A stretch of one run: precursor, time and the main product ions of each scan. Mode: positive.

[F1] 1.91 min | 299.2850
strong (>30%): 243.0636 186.9998 130.9360 96.9495
medium (5-30%): 281.0464 83.0958 153.0161

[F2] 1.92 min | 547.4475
strong (>30%): 547.4530 323.2791 487.3070
medium (5-30%): 487.1925 426.2757 443.3230 529.4392 461.3304 505.3272 305.2585 529.3991 267.2121
weak (<5%): 512.3553 512.3282 488.2730 487.3806 425.2803 184.0631 183.1261

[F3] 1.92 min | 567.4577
strong (>30%): 119.0844 550.2806 507.3463 480.3372 522.3574 133.0634 550.3057 480.3456
medium (5-30%): 532.4265 532.4516 291.1697 430.1958 120.0887 184.0765 326.1631 297.1229 507.2917 454.0903 447.2920 308.1327 134.0632 416.2135

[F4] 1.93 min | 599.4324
strong (>30%): 319.1934 599.4341
medium (5-30%): 337.2072

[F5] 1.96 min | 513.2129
strong (>30%): 457.1494 513.2123
medium (5-30%): 184.0746
weak (<5%): 186.0734

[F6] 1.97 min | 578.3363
strong (>30%): 578.3334 88.1126 388.9801
medium (5-30%): 451.0013 326.9689 435.1635 529.3262 457.1937 405.0192 104.1107 475.2069 407.0027
weak (<5%): 326.9490 473.2630 469.0064

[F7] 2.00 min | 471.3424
strong (>30%): 471.3455
medium (5-30%): 471.2655 471.2180
weak (<5%): 471.2915 471.2394

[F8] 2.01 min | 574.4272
strong (>30%): 556.4424 359.1974 119.0921 319.2643 557.4116 184.0698 119.0817
medium (5-30%): 133.0862

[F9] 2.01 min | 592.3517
strong (>30%): 592.3484
medium (5-30%): 479.0573 575.4733 557.4446 557.4608 279.2289 532.3102 539.4489 472.3415 461.3607 419.0185 384.9579 557.1218
weak (<5%): 479.0384 532.3340 575.3113 388.9919 265.2205

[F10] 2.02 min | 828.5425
strong (>30%): 828.5383
medium (5-30%): 548.3031 104.1085
weak (<5%): 532.3298 531.2679 492.2810 825.8752 133.0667

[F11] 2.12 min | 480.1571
strong (>30%): 281.0515 223.0638 297.0833 371.1019 355.0703 463.1305 207.0323
medium (5-30%): 299.0624 225.0422 445.1197 267.0002 149.0442 480.1604 265.0211 167.0559 429.0916 341.0195
weak (<5%): 209.0125

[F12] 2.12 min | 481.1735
strong (>30%): 282.0519 223.0632 281.0517 224.0648 298.0829 372.1028 464.1316 356.0703
medium (5-30%): 207.0322 297.0825 208.0329 446.1217 300.0634 225.0428 226.0428 355.0703 371.1030 149.0440 267.9981 299.0604 430.0878 267.0016

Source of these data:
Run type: pooled QC
Data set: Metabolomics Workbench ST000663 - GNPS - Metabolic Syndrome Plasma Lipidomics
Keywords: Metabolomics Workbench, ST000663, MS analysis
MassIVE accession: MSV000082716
